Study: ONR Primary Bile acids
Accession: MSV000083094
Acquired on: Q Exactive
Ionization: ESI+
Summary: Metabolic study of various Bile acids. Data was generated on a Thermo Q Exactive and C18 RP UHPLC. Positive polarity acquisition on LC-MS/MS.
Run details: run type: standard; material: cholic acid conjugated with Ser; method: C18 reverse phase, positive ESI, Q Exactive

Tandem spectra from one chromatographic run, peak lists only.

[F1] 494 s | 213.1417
88.076:6 129.048:7 131.930:24 145.043:8 148.944:11 148.969:6 149.941:100 167.951:9 172.956:7 195.131:6 213.142:30

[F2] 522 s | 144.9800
62.929:18 103.956:11 121.966:100 144.982:3

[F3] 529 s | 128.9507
55.935:12 59.931:13 85.007:15 86.007:100 88.908:4 95.012:17 98.014:3 111.968:31 112.967:11 118.968:5 128.951:5

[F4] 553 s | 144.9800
62.929:17 103.956:11 121.966:100

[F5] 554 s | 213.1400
88.076:13 90.903:13 97.101:3 129.048:11 131.930:27 145.042:12 149.941:100 167.951:13 172.956:4 195.132:6 197.111:3 200.187:4 213.142:48

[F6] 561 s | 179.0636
72.937:10 88.022:33 90.948:9 96.928:5 113.964:8 119.049:5 131.975:7 132.959:6 137.096:6 155.975:24 156.970:11 179.064:100

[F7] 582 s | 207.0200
115.964:100 116.972:6 133.975:56 156.990:3 165.991:9 184.002:23

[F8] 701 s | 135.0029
51.018:3 52.940:4 54.970:4 64.928:100 123.965:68

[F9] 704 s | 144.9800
62.929:19 103.956:12 121.966:100

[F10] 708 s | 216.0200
148.977:12 160.977:6 162.993:11 164.991:3 193.003:100 216.020:8

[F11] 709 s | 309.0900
90.977:4 121.966:4 186.993:4 204.019:3 210.009:4 227.035:14 228.020:10 229.014:12 251.035:4 268.062:100 269.065:5 309.088:13
